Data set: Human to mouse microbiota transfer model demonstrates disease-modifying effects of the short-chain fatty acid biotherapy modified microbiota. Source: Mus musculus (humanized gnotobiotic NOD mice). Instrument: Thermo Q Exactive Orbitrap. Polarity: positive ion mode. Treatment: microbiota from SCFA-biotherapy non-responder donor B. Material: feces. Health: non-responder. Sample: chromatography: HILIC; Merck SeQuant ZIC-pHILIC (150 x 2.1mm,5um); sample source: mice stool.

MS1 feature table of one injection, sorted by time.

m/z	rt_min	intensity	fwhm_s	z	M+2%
442.3767	5.45	2.1e6	55	-	-
441.2813	5.45	1.0e6	15	-	-
473.3630	5.48	3.1e6	63	1	-
456.3562	5.48	1.3e6	58	-	-
288.1800	5.48	1.2e6	19	-	-
283.0872	5.48	1.0e6	29	-	-
171.1131	5.49	2.9e6	100	-	-
441.2022	5.49	1.1e6	12	-	-
471.3478	5.51	1.8e6	58	-	-
216.1235	5.51	1.7e6	81	-	-
331.1985	5.57	1.5e6	29	-	-
250.1918	5.60	1.1e6	45	-	-
457.3682	5.64	5.1e6	59	-	-
284.1477	5.66	1.1e6	54	-	-
396.1290	5.67	1.1e6	83	-	-
292.1179	5.69	2.0e6	90	-	-
138.0916	5.72	1.7e6	60	-	-
270.1338	5.72	1.4e6	73	-	-
104.0707	5.72	1.4e6	42	-	-
121.0650	5.74	3.7e6	55	-	-
306.1915	5.74	1.2e6	56	-	-
100.0825	5.74	1.0e6	12	-	-
204.1431	5.75	1.4e6	67	-	-
309.0865	5.77	4.0e6	72	-	-
271.1122	5.78	1.6e6	23	-	-
491.3729	5.83	1.9e6	35	-	-
308.1124	5.84	2.0e6	71	-	-
256.1759	5.84	1.0e6	25	-	-
473.2139	5.86	1.9e6	92	1	-
231.0868	5.86	1.0e6	44	-	-
289.1647	5.87	1.1e6	70	-	-
381.1660	5.95	1.1e6	22	-	-
144.1022	5.96	1.2e6	34	-	-
186.1130	5.96	1.0e6	87	-	-
333.1569	5.96	1.0e6	15	-	-
338.1594	5.98	1.0e6	57	-	-
354.1542	5.99	1.8e6	57	-	-
361.2121	5.99	1.1e6	23	-	-
258.0973	5.99	1.1e6	57	-	-
288.1428	6.01	1.3e6	80	-	-
310.0912	6.01	1.3e6	38	-	-
262.1075	6.02	1.2e6	51	-	-
314.1593	6.02	1.0e6	80	-	-
296.1128	6.04	3.0e6	100	-	-
222.0769	6.04	1.9e6	74	-	-
325.1548	6.04	1.3e6	20	-	-
360.1650	6.04	1.1e6	39	-	-
428.1554	6.04	1.1e6	76	-	-
192.0695	6.05	2.8e6	46	-	-
248.0923	6.05	2.7e6	56	-	-
271.1297	6.05	1.7e6	21	-	-
307.1288	6.05	1.1e6	32	-	-
368.1705	6.05	1.0e6	25	-	-
192.0872	6.05	1.0e6	44	-	-
196.0974	6.07	2.2e6	82	-	-
263.1030	6.07	1.7e6	79	-	-
184.0973	6.07	1.7e6	36	-	-
368.1338	6.07	1.5e6	40	-	-
287.1610	6.07	1.3e6	86	-	-
274.1289	6.07	1.3e6	73	-	-
251.1030	6.07	1.2e6	97	-	-
100.0826	6.07	1.1e6	5	-	-
264.0868	6.07	1.0e6	80	-	-
184.0610	6.08	3.2e6	23	-	-
266.1024	6.08	2.8e6	68	-	-
300.1437	6.08	1.7e6	26	-	-
144.0658	6.08	1.5e6	36	-	-
396.1656	6.08	1.1e6	35	-	-
310.1284	6.10	3.5e6	103	-	-
294.0970	6.10	3.4e6	97	-	-
276.1085	6.10	2.2e6	47	-	-
244.1184	6.10	2.1e6	94	-	-
314.1229	6.10	1.9e6	47	-	-
260.1133	6.10	1.9e6	71	-	-
130.0865	6.10	1.8e6	46	-	-
240.0694	6.10	1.5e6	7	-	-
194.0820	6.10	1.3e6	20	-	-
276.1449	6.10	1.2e6	72	-	-
242.1390	6.10	1.2e6	18	-	-
132.1022	6.10	1.1e6	87	-	-
324.1429	6.11	3.2e6	52	-	-
267.1342	6.11	3.0e6	85	-	-
252.0870	6.11	2.4e6	47	-	-
265.1186	6.11	2.2e6	40	-	-
238.1079	6.11	2.1e6	113	-	-
298.1281	6.11	2.0e6	47	-	-
252.1232	6.11	2.0e6	56	-	-
262.1654	6.11	1.8e6	50	-	-
210.0766	6.11	1.6e6	62	-	-
156.0658	6.11	1.4e6	57	-	-
199.0607	6.11	1.3e6	31	-	-
231.1344	6.11	1.3e6	86	-	-
253.1184	6.11	1.2e6	52	-	-
316.1386	6.11	1.2e6	58	-	-
381.1171	6.11	1.1e6	29	-	-
315.1557	6.11	1.1e6	84	-	-
198.1130	6.11	1.1e6	53	-	-
196.1266	6.11	1.1e6	16	-	-
325.1392	6.11	1.0e6	14	-	-
352.1383	6.13	3.8e6	101	-	-
